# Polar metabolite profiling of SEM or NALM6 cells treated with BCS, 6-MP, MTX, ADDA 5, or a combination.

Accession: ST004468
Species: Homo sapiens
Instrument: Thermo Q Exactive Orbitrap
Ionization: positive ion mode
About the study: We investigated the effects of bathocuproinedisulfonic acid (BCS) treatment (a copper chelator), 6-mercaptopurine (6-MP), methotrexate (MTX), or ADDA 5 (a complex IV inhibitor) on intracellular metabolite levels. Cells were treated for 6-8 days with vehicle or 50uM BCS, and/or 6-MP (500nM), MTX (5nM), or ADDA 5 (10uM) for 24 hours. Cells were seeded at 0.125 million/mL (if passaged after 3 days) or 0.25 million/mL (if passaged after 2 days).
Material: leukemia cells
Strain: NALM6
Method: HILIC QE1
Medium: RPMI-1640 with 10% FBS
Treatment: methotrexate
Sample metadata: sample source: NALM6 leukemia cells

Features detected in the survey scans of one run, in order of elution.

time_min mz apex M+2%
15.96 132.065 4.2e4 -
15.96 427.166 4.1e4 -
15.99 196.119 5.2e4 -
15.99 179.092 4.5e4 -
15.99 130.086 4.0e4 -
16.04 144.102 3.9e4 -
16.07 800.001 2.1e5 -
16.07 118.050 3.7e4 -
16.12 122.060 3.8e4 -
16.15 122.006 5.0e4 -
16.15 804.955 5.0e4 -
16.18 151.050 5.5e4 -
16.18 169.133 4.3e4 -
16.18 226.159 4.2e4 -
16.18 204.170 4.1e4 -
16.21 143.045 4.2e4 -
16.21 221.076 3.6e4 -
16.23 236.123 1.1e5 -
16.23 219.097 6.5e4 -
16.23 299.073 5.2e4 -
16.23 393.947 4.3e4 -
16.23 548.228 3.8e4 -
16.23 210.185 3.8e4 -
16.26 157.028 3.8e4 -
16.26 396.162 3.8e4 -
16.29 248.091 4.1e4 -
16.29 230.065 3.8e4 -
16.29 118.090 3.7e4 -
16.32 237.108 9.5e4 -
16.32 163.075 5.6e4 -
16.32 137.096 4.2e4 -
16.32 193.122 3.8e4 -
16.34 448.232 5.2e4 -
16.34 215.138 4.8e4 -
16.34 192.076 4.7e4 -
16.37 157.060 4.3e4 -
16.37 145.133 4.0e4 -
16.40 177.127 4.1e4 -
16.45 174.087 4.7e4 -
16.45 190.034 4.7e4 -
16.45 117.138 4.3e4 -
16.45 244.932 4.3e4 -
16.45 249.108 3.6e4 -
16.48 162.087 9.7e4 -
16.48 172.060 4.2e4 -
16.48 204.170 4.0e4 -
16.53 104.107 4.5e4 -
16.56 231.097 5.3e4 -
16.56 180.174 5.1e4 -
16.56 244.088 4.3e4 -
16.56 187.144 3.8e4 -
16.56 237.169 3.8e4 -
16.59 119.081 2.1e5 -
16.59 144.076 6.1e4 -
16.59 146.044 6.0e4 -
16.59 227.127 5.3e4 -
16.59 227.211 5.1e4 -
16.59 233.084 5.0e4 -
16.59 314.195 4.7e4 -
16.59 173.136 4.6e4 -
16.59 155.118 4.5e4 -
16.59 106.086 4.5e4 -
16.59 222.112 4.4e4 -
16.59 209.153 4.3e4 -
16.59 204.065 4.3e4 -
16.59 326.105 4.2e4 -
16.59 182.117 4.1e4 -
16.59 196.169 4.1e4 -
16.59 146.092 4.0e4 -
16.59 329.112 4.0e4 -
16.59 132.065 4.0e4 -
16.59 209.164 4.0e4 -
16.59 192.076 3.8e4 -
16.62 250.177 5.3e4 -
16.64 151.021 4.9e4 -
16.67 173.117 4.6e4 -
16.70 442.036 4.4e4 -
16.70 272.185 4.2e4 -
16.73 208.169 4.1e4 -
16.73 177.127 4.1e4 -
16.73 244.932 3.6e4 -
16.75 98.071 8.2e5 -
16.75 425.955 7.4e4 -
16.75 709.790 5.8e4 -
16.75 205.060 4.2e4 -
16.75 135.055 4.1e4 -
16.78 99.079 6.5e5 -
16.78 100.063 2.6e5 -
16.78 421.000 2.4e5 -
16.78 114.066 1.4e5 -
16.78 136.075 3.6e4 -
16.78 127.086 3.6e4 -
16.81 126.066 5.5e4 -
16.81 447.937 4.7e4 -
16.81 130.086 4.0e4 -
16.84 176.103 4.3e5 -
16.84 236.164 4.3e4 -
16.84 179.045 4.2e4 -
16.86 227.073 4.5e4 -
16.86 437.345 4.5e4 -
16.86 226.159 4.1e4 -
16.86 354.336 3.9e4 -
16.86 100.039 3.8e4 -
16.94 168.029 4.1e4 -
16.94 200.048 3.9e4 -
16.97 172.060 3.7e4 -
17.00 231.097 4.4e4 -
17.03 177.087 3.9e5 -
17.03 145.060 1.4e5 -
17.03 248.091 4.4e4 -
17.03 163.148 4.4e4 -
17.03 215.139 3.9e4 -
17.05 173.136 4.4e4 -
17.05 537.190 3.9e4 -
17.05 118.083 3.8e4 -
17.05 415.389 3.6e4 -
17.08 164.074 1.2e5 -
17.08 710.220 5.5e4 -
17.08 378.968 5.3e4 -
17.08 427.166 4.4e4 -
17.08 181.090 4.3e4 -
17.08 104.107 4.0e4 -
17.11 220.133 4.2e4 -
17.11 209.164 3.8e4 -
17.14 136.075 4.0e4 -
17.16 828.088 5.4e4 -
17.22 314.195 4.2e4 -
17.27 173.117 4.0e4 -
